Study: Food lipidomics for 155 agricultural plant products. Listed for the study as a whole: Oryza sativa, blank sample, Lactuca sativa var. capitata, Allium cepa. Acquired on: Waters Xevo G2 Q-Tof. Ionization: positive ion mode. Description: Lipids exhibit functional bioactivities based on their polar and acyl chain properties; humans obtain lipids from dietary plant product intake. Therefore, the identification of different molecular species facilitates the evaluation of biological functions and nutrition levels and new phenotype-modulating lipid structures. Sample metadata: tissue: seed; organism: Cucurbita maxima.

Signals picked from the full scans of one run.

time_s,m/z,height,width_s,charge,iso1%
48,145.988,3.2e2,6,-,-
48,123.057,3.0e2,3,-,-
48,165.055,2.3e2,4,-,-
48,196.997,2.2e2,3,-,-
49,134.119,5.2e2,5,-,-
49,153.094,3.9e2,3,-,-
49,253.186,2.9e2,4,-,-
49,156.113,2.3e2,4,-,-
49,329.004,2.3e2,3,-,-
49,199.170,6.7e2,6,-,-
49,230.250,2.3e2,5,-,-
49,102.093,2.1e2,3,-,-
50,288.291,8.9e2,5,-,-
50,172.952,4.7e2,3,-,-
50,182.987,3.1e2,7,-,-
50,228.065,2.0e2,3,-,-
51,155.974,6.1e2,6,-,-
51,157.085,5.1e2,16,-,-
51,277.183,2.3e2,6,-,-
51,211.168,6.5e2,3,-,-
51,183.104,3.9e2,11,-,-
51,215.022,3.8e2,7,-,-
51,195.129,3.6e2,5,-,-
51,277.217,3.1e2,4,-,-
52,157.135,3.2e2,2,-,-
52,111.091,3.0e2,5,-,-
52,229.200,2.9e2,6,-,-
53,139.047,1.4e3,6,-,-
53,151.098,4.1e2,3,-,-
53,199.165,4.0e2,5,-,-
53,156.079,3.6e2,4,-,-
53,198.188,2.8e2,3,-,-
53,256.167,2.5e2,4,-,-
53,118.061,2.5e2,6,-,-
53,171.150,1.6e3,31,-,-
53,239.131,4.7e2,5,-,-
53,103.956,3.2e2,11,-,-
53,123.054,2.7e2,6,-,-
54,295.229,4.4e2,4,-,-
54,117.090,3.4e2,6,-,-
54,103.959,2.1e2,5,-,-
54,191.180,4.5e2,9,-,-
54,166.957,4.0e2,3,-,-
54,226.180,2.6e2,5,-,-
54,101.060,2.3e2,2,-,-
54,105.956,2.1e2,9,-,-
55,241.206,7.4e2,4,-,-
55,185.129,3.9e2,8,-,-
55,227.167,2.5e2,3,-,-
55,135.114,7.2e2,3,-,-
55,288.286,5.3e2,3,-,-
55,318.139,2.4e2,4,-,-
55,102.092,2.2e2,5,-,-
56,267.147,7.9e2,5,-,-
56,134.117,4.2e2,5,-,-
56,319.195,2.7e2,3,-,-
56,213.190,2.7e2,4,-,-
57,279.158,7.0e2,6,-,-
57,205.087,4.6e2,4,-,-
57,330.265,3.7e2,9,-,-
57,114.091,6.2e2,4,-,-
57,135.104,5.0e2,11,-,-
57,163.135,4.8e2,5,-,-
57,151.099,3.1e2,13,-,-
57,116.074,2.6e2,11,-,-
57,181.121,2.5e2,7,-,-
57,219.179,2.1e2,7,-,-
58,119.090,1.1e3,22,-,-
58,129.103,9.7e2,4,-,-
58,149.023,6.4e2,7,-,-
58,235.180,5.7e2,11,-,-
58,157.082,5.6e2,5,-,-
58,234.095,2.4e2,8,-,-
58,194.117,2.2e2,5,-,-
58,199.136,2.1e2,5,-,-
59,277.212,8.4e2,9,-,-
59,278.216,3.9e2,8,-,-
59,335.220,3.1e2,8,-,-
59,338.263,2.6e2,4,-,-
60,322.274,1.2e3,7,-,-
60,123.054,4.9e2,4,-,-
60,225.186,3.1e2,11,-,-
60,159.101,2.3e2,7,-,-
61,294.208,1.8e3,7,-,-
61,207.160,2.8e2,7,-,-
61,435.305,2.8e2,6,-,-
61,322.254,2.1e2,7,-,-
62,199.166,1.6e3,5,1,16
62,315.250,8.3e2,8,-,-
62,435.287,6.2e2,6,-,-
62,454.334,4.0e2,6,-,-
62,163.131,3.2e2,6,-,-
62,297.239,8.6e2,5,-,-
62,226.183,4.7e2,4,-,-
62,392.279,4.0e2,7,-,-
62,337.233,3.8e2,6,-,-
62,327.081,3.1e2,3,-,-
62,211.168,2.7e2,3,-,-
62,197.154,2.2e2,7,-,-
64,149.932,1.8e3,51,-,-
64,277.188,7.7e2,4,-,-
64,279.231,3.9e2,7,-,-
64,118.061,3.1e2,5,-,-
64,155.972,2.8e2,9,-,-
64,121.041,2.5e2,9,-,-
64,130.051,2.0e2,13,-,-
64,111.095,3.6e2,6,-,-
64,121.123,2.4e2,3,-,-
65,241.213,3.2e2,10,-,-
65,322.268,2.2e2,3,-,-
65,279.159,1.1e3,3,-,-
65,146.979,1.1e3,3,-,-
65,251.182,8.8e2,8,-,-
65,171.124,3.5e2,2,-,-
66,163.072,3.6e2,5,-,-
66,234.055,2.7e2,3,-,-
66,157.121,2.5e2,5,-,-
66,227.198,9.8e2,3,-,-
66,163.075,4.7e2,7,-,-
66,253.167,3.9e2,8,-,-
66,107.069,2.9e2,3,-,-
66,237.185,2.9e2,4,-,-
66,157.093,2.9e2,4,-,-
66,213.187,2.1e2,3,-,-
67,114.093,6.8e2,10,-,-
67,163.130,6.3e2,3,-,-
67,172.955,2.9e2,3,-,-
67,171.135,7.9e2,3,-,-
67,288.260,2.8e2,4,-,-
68,197.001,6.2e2,5,-,-
68,183.104,2.8e2,10,-,-
69,221.119,6.9e2,3,-,-
69,277.176,6.8e2,5,-,-
69,226.181,5.0e2,6,-,-
69,241.207,4.5e2,4,-,-
69,167.086,2.7e2,6,-,-
69,185.118,2.3e2,3,-,-
69,213.182,2.2e2,4,-,-
69,688.476,2.0e2,10,-,-
70,199.170,5.2e2,4,-,-
70,296.223,7.4e2,2,-,-
70,215.029,4.5e2,5,-,-
70,151.096,3.8e2,6,-,-
70,301.213,2.1e2,3,-,-
71,296.216,5.7e2,5,-,-
71,280.169,3.5e2,8,-,-
71,228.195,1.5e3,27,-,-
71,258.113,3.3e2,4,-,-
71,219.108,2.5e2,6,-,-
71,333.182,2.4e2,6,-,-
71,237.172,2.1e2,7,-,-
72,267.145,1.0e3,6,-,-
72,220.108,6.2e2,6,-,-
72,155.976,4.4e2,11,-,-
72,215.024,2.7e2,11,-,-
72,217.112,2.4e2,14,-,-
72,198.099,2.2e2,9,-,-
72,205.090,4.9e2,7,-,-
72,134.118,4.8e2,12,-,-
72,241.214,3.9e2,4,-,-
73,269.239,8.0e2,5,-,-
73,135.101,6.6e2,6,-,-
73,219.173,5.7e2,7,-,-
73,193.146,5.0e2,7,-,-
73,163.136,2.7e2,10,-,-
73,478.335,2.1e2,6,-,-
73,317.207,1.7e3,6,-,-
73,293.207,8.0e2,5,-,-
73,275.201,7.0e2,6,-,-
73,213.178,5.1e2,4,-,-
73,125.930,2.8e2,8,-,-
73,227.202,2.6e2,6,-,-
75,251.187,9.6e2,6,-,-
75,304.284,4.3e2,5,-,-
75,135.112,2.2e2,8,-,-
76,200.200,1.8e3,6,-,-
76,220.113,8.1e2,6,-,-
76,340.283,7.8e2,6,-,-
76,163.131,5.0e2,11,-,-
76,213.187,3.6e2,10,-,-
76,374.232,2.7e2,6,-,-
76,111.094,2.4e2,9,-,-
76,187.124,2.3e2,12,-,-
77,338.267,1.4e3,6,-,-
77,267.138,7.6e2,5,-,-
77,195.130,2.5e2,8,-,-
78,149.932,1.5e3,17,-,-
78,259.189,8.0e2,6,-,-
78,275.249,3.8e2,11,-,-
78,319.282,3.4e2,10,-,-
78,247.224,3.2e2,7,-,-
78,156.111,2.5e2,13,-,-
79,211.111,7.5e2,4,-,-
79,185.120,4.7e2,4,-,-
79,309.225,3.8e2,12,-,-
79,265.142,3.5e2,7,-,-
79,271.228,2.6e2,9,-,-
81,114.091,9.2e2,7,-,-
81,150.025,7.0e2,7,-,-
82,281.251,4.5e2,7,-,-
82,295.188,4.3e2,5,-,-
82,195.120,4.3e2,15,-,-
82,123.055,4.0e2,7,-,-
82,167.106,2.5e2,10,-,-
83,688.515,3.6e2,8,-,-
84,251.192,9.8e2,4,-,-
84,273.183,4.1e2,4,-,-
84,419.237,3.4e2,9,-,-
84,193.138,2.4e2,7,-,-
84,121.040,2.3e2,15,-,-
84,117.092,4.0e2,15,-,-
84,156.075,3.8e2,7,-,-
84,102.091,2.8e2,11,-,-
84,518.336,2.7e2,9,-,-
84,167.089,2.5e2,10,-,-
85,237.166,3.5e2,4,-,-
86,107.072,5.2e2,12,-,-
86,129.098,4.1e2,8,-,-
86,169.123,2.3e2,12,-,-
86,149.928,1.5e3,4,-,-
86,365.269,1.1e3,9,-,-
86,237.185,5.7e2,7,-,-
86,134.120,3.6e2,14,-,-
86,332.329,2.1e2,2,-,-
87,267.147,1.2e3,14,-,-
87,259.204,1.0e3,4,-,-
87,207.156,3.3e2,4,-,-
87,159.116,2.4e2,9,-,-
87,326.267,7.8e2,5,-,-
87,309.230,7.7e2,4,-,-
87,235.181,5.0e2,8,-,-
87,167.109,2.0e2,7,-,-
88,317.208,2.3e3,8,-,-
88,312.250,1.4e3,7,-,-
88,300.288,9.7e2,5,-,-
88,333.183,7.1e2,7,-,-
88,155.109,4.7e2,10,-,-
88,111.115,2.6e2,12,-,-
88,328.280,2.4e2,5,-,-
88,269.241,2.2e2,9,-,-
90,280.234,2.1e3,7,-,-
90,312.260,8.5e2,6,-,-
90,353.273,6.3e2,4,-,-
90,313.274,4.9e2,8,-,-
90,253.211,4.7e2,11,-,-
90,275.256,3.2e2,6,-,-
90,313.258,2.4e2,8,-,-
91,320.225,4.8e2,6,-,-
91,229.205,4.5e2,5,-,-
91,504.320,3.2e2,9,-,-
91,213.183,3.1e2,16,-,-
91,331.283,2.0e2,10,-,-
92,340.281,1.1e3,6,-,-
92,241.206,8.0e2,5,-,-
92,261.245,5.7e2,15,-,-
92,164.960,2.1e2,8,-,-
93,205.088,5.9e2,9,-,-
93,151.097,5.3e2,14,-,-
93,156.111,3.8e2,11,-,-
93,255.229,3.2e2,11,-,-
93,215.023,2.3e2,8,-,-
94,119.095,5.1e2,12,-,-
94,139.119,5.0e2,4,-,-
94,117.089,3.6e2,13,-,-
94,235.203,2.1e2,9,-,-
95,228.192,1.3e3,10,-,-
95,227.200,1.0e3,3,-,-
95,163.130,6.2e2,11,-,-
95,223.136,6.0e2,2,-,-
95,209.148,4.4e2,6,-,-
95,117.093,3.2e2,29,-,-
96,441.371,1.9e3,6,1,39
96,284.333,7.8e2,4,-,-
96,189.165,5.7e2,3,-,-
96,138.059,3.1e2,7,-,-
96,116.071,2.9e2,5,-,-
96,177.054,2.5e2,16,-,-
97,269.248,3.8e2,6,-,-
97,282.276,2.9e2,7,-,-
97,185.118,2.0e2,8,-,-
98,317.288,9.1e2,8,-,-
98,293.178,7.1e2,6,-,-
98,391.283,7.0e2,4,-,-
98,688.486,6.4e2,9,-,-
98,231.157,3.3e2,12,-,-
98,155.973,3.1e2,4,-,-
98,123.057,2.4e2,7,-,-
99,187.132,4.2e2,5,-,-
99,157.091,2.3e2,9,-,-
99,111.094,3.7e2,6,-,-
99,280.265,3.3e2,7,-,-
99,690.492,2.1e2,10,-,-
100,403.229,1.0e3,8,-,-
100,293.249,6.3e2,5,-,-
100,226.189,4.5e2,6,-,-
100,103.956,2.8e2,7,-,-
101,521.352,9.7e2,7,-,-
101,304.243,5.6e2,6,-,-
101,102.091,5.4e2,4,-,-
102,241.704,4.1e2,8,-,-
102,329.010,2.5e2,4,-,-
103,538.342,1.3e3,4,-,-
103,227.207,4.9e2,6,-,-
103,275.262,4.7e2,6,-,-
103,127.116,2.7e2,9,-,-
104,190.960,1.3e3,6,-,-
104,111.119,5.6e2,9,-,-
104,291.192,2.9e2,12,-,-
104,172.156,2.8e2,2,-,-
104,103.114,2.1e2,4,-,-
104,538.352,1.2e3,2,-,-
104,255.232,4.5e2,5,-,-
104,157.086,4.5e2,11,-,-
104,199.135,3.2e2,5,-,-
104,197.003,2.7e2,5,-,-
105,301.214,2.0e3,6,-,-
105,423.363,1.7e3,3,-,-
105,199.169,1.4e3,10,-,-
105,483.381,1.1e3,3,-,-
105,251.187,8.8e2,5,-,-
105,688.494,6.4e2,8,-,-
105,205.087,4.1e2,5,-,-
105,644.499,2.5e2,5,-,-
105,207.173,2.1e2,3,-,-
105,301.218,1.6e3,6,-,-
105,153.127,4.2e2,8,-,-
105,179.143,4.0e2,8,-,-
106,261.247,3.9e2,5,-,-
106,156.082,3.3e2,9,-,-
107,177.056,4.6e2,5,-,-
107,121.036,3.2e2,7,-,-
107,215.026,2.0e2,8,-,-
108,314.269,2.0e3,5,-,-
108,320.221,1.3e3,5,-,-
108,155.106,8.6e2,4,-,-
108,251.172,4.9e2,8,-,-
108,163.131,4.0e2,7,-,-
108,173.116,3.0e2,6,-,-
109,171.102,1.1e3,5,-,-
109,119.090,1.1e3,21,-,-
109,231.162,5.9e2,6,-,-
109,226.178,4.6e2,5,-,-
109,125.098,3.7e2,7,-,-
109,255.228,3.5e2,5,-,-
109,183.101,2.8e2,10,-,-
110,149.931,1.9e3,49,-,-
110,512.420,8.0e2,5,-,-
110,134.117,4.9e2,4,-,-
110,193.159,2.0e2,10,-,-
111,251.179,1.2e3,11,-,-
111,468.386,9.7e2,8,-,-
111,146.980,6.3e2,14,-,-
111,392.290,3.0e2,9,-,-
111,211.177,2.3e2,8,-,-
112,574.365,7.2e2,4,-,-
112,267.137,6.4e2,3,-,-
112,312.367,5.9e2,10,-,-
112,111.115,3.7e2,14,-,-
112,470.393,3.6e2,4,-,-
112,205.087,3.1e2,9,-,-
112,285.214,2.5e2,7,-,-
112,450.321,2.1e2,8,-,-
113,190.958,1.7e3,26,-,-
113,313.267,3.4e2,12,-,-
113,207.161,3.1e2,6,-,-
113,235.184,5.7e2,3,-,-
113,498.347,4.5e2,3,-,-
113,172.132,3.6e2,7,-,-
113,403.221,3.6e2,6,-,-
113,237.172,2.9e2,6,-,-
113,115.085,2.1e2,9,-,-
114,269.250,1.0e3,9,-,-
114,166.962,4.8e2,9,-,-
114,151.098,4.8e2,6,-,-
114,121.124,4.6e2,8,-,-
115,285.252,6.6e2,5,-,-
115,194.115,3.6e2,7,-,-
115,156.079,3.5e2,5,-,-
115,311.170,2.3e2,4,-,-
115,234.056,2.1e2,5,-,-
116,193.142,5.3e2,9,-,-
116,227.203,3.9e2,14,-,-
116,163.138,3.5e2,6,-,-
116,285.238,3.3e2,4,-,-
117,139.050,1.5e3,6,-,-
117,119.093,7.2e2,13,-,-
117,363.308,6.3e2,4,-,-
117,380.334,6.0e2,8,-,-
117,229.204,2.7e2,7,-,-
118,454.290,1.4e3,3,1,37
118,523.354,5.4e2,6,-,-
118,123.056,3.5e2,18,-,-
118,350.284,2.9e2,7,-,-
118,207.165,2.3e2,4,-,-
118,391.282,7.0e2,8,-,-
118,241.201,6.5e2,17,-,-
118,279.167,4.6e2,5,-,-
118,156.111,3.4e2,4,-,-
118,155.110,3.4e2,10,-,-
118,121.036,2.9e2,6,-,-
